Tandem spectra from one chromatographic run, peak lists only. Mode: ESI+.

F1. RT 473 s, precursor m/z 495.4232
STRONG (40-100%) | 133.0863,159.1248,177.1158,225.1086,256.2597,338.1048,369.3485,463.2992,479.3957,492.8539

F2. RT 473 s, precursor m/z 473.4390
STRONG (40-100%) | 455.3717
MEDIUM (10-40%) | 217.1442,313.2766,456.3780
WEAK (0-10%) | 125.1000,239.2374,240.2430,265.9233,355.2141,471.3475

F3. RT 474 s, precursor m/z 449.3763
STRONG (40-100%) | 115.1126,133.1001,174.1435,187.1479,193.1909,195.1232,366.1461,407.3270,433.3886,447.3320

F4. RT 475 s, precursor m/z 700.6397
STRONG (40-100%) | 93.0726,105.0355,163.0763,164.0876,313.3065,337.1101,344.1605,423.2311,683.5260,685.5245

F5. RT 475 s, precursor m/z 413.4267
STRONG (40-100%) | 395.3658,411.3612
MEDIUM (10-40%) | 105.0692,117.0693,173.1356,199.1446,213.1576,241.1983,396.3654,397.3963

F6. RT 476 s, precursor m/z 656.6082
STRONG (40-100%) | 265.1668,338.1049,339.1079,639.5038,640.5054,653.4556
MEDIUM (10-40%) | 221.1369,314.3030,357.3375,358.3423

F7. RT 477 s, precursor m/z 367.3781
STRONG (40-100%) | 365.1355
WEAK (0-10%) | 105.0689,109.1011,133.0997,145.1006,159.1158,213.1662,227.1807,243.0966,247.2450

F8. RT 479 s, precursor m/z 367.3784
STRONG (40-100%) | 365.1367
WEAK (0-10%) | 105.0678,133.1010,145.1023,147.1186,149.1334,159.1175,201.1582,213.1606,247.2408

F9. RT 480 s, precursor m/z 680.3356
STRONG (40-100%) | 365.1361
MEDIUM (10-40%) | 337.1043,366.1412
WEAK (0-10%) | 108.1247,338.1087,339.1070,367.1453,677.5905,678.4396,678.4825

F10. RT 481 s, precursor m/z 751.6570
STRONG (40-100%) | 173.1529,749.4862
MEDIUM (10-40%) | 115.1116,241.2156,337.1045,365.1314,438.9592,621.4189,744.5485,748.5530

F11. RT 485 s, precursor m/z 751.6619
STRONG (40-100%) | 115.1117,173.1539,269.2417,298.7337,337.1021,743.0620,748.4842,749.4871
MEDIUM (10-40%) | 239.1480,267.2251

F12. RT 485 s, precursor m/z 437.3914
STRONG (40-100%) | 107.0850,111.0825,156.0920,173.1322,192.1890,201.1560,211.1124,391.3437,419.3278,435.3348

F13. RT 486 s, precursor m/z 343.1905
STRONG (40-100%) | 163.0757
MEDIUM (10-40%) | 105.0348,106.0373
WEAK (0-10%) | 107.9696,141.1081,143.0705,150.9311,164.9790,165.0863,299.1635

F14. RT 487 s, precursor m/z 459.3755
STRONG (40-100%) | 109.0654,196.1818,207.1675,329.2360,381.3508,415.3584,423.3489,423.3911,425.3367,443.3782

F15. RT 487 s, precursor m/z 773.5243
STRONG (40-100%) | 459.3238,460.3269
MEDIUM (10-40%) | 337.1056
WEAK (0-10%) | 175.1264,275.1721,437.3366,461.3300,493.3445,610.4990,770.0385

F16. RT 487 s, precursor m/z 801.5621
STRONG (40-100%) | 365.1365,459.3240
MEDIUM (10-40%) | 460.3282,783.5401
WEAK (0-10%) | 203.1605,261.1048,366.1313,460.2746,477.3479,500.3558

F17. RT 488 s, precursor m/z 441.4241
STRONG (40-100%) | 95.0904,105.0718,121.1019,135.0817,149.0945,149.1325,217.1613,267.2188,425.3752,439.3506

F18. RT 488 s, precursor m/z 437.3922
STRONG (40-100%) | 107.0858,109.1013,133.0979,147.1253,177.1133,185.1352,187.1126,217.1555,223.1511,288.8745

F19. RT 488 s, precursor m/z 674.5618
STRONG (40-100%) | 213.1115,227.1274,365.1359,383.2069,401.2199,639.4486,640.4493
MEDIUM (10-40%) | 337.1057,469.3518,483.3690

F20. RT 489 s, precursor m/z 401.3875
STRONG (40-100%) | 103.0519,291.2641,384.3229,399.3048
MEDIUM (10-40%) | 159.1147,215.1821,271.2064,345.2643,365.3053,390.7664

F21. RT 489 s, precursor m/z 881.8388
STRONG (40-100%) | 441.3708
MEDIUM (10-40%) | 189.1592,442.3756
WEAK (0-10%) | 187.1533,205.2014,245.2188,287.2345,333.2162,444.3864,878.5956

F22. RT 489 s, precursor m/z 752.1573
STRONG (40-100%) | 115.1101,173.1521,175.1351,231.1983,269.2458,385.8063,749.5311
MEDIUM (10-40%) | 746.0284,750.5200,750.5893

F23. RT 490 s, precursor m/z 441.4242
STRONG (40-100%) | 107.0871,109.1032,121.0997,147.1128,150.0992,161.1267,176.1196,197.0179,235.1735,243.8228

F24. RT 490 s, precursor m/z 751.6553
STRONG (40-100%) | 173.1528,185.1377,231.1296,365.1328,386.3258,421.3638,678.9279,743.5557,744.0494,749.4723

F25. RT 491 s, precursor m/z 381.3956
STRONG (40-100%) | 105.0698,119.0854,123.1171,133.0998,145.1011,147.1138,159.1152,173.1325,255.2105
MEDIUM (10-40%) | 215.1798

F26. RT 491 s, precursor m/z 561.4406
STRONG (40-100%) | 171.1131,203.1149,217.2022,227.1968,283.1612,305.1425,317.1330,367.3233,389.3408,443.7419

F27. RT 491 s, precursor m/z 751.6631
STRONG (40-100%) | 115.1126,173.1544,749.4824
MEDIUM (10-40%) | 133.0870,175.1372,337.0992,369.2567,562.4534,743.0640,748.5028

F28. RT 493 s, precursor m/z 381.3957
STRONG (40-100%) | 95.0839,105.0704,119.0847,133.1040,145.1013,147.1201,173.1335,179.1777,199.1516,241.1939

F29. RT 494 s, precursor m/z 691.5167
STRONG (40-100%) | 209.0790,227.1250,397.2310,398.2301,413.2138,653.4554,687.0443,689.4175,689.4734,689.4850

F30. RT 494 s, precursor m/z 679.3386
STRONG (40-100%) | 337.1038,365.1357
MEDIUM (10-40%) | 338.1109,366.1396
WEAK (0-10%) | 173.1557,283.2675,395.2084,676.4998,677.4564,677.8237

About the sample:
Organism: Homo sapiens
Mass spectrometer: maXis
Preparation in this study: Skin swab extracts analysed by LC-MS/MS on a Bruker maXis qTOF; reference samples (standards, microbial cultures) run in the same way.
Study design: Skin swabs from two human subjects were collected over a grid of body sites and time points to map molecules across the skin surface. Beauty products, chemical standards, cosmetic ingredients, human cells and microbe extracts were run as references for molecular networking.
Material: skin swab
Data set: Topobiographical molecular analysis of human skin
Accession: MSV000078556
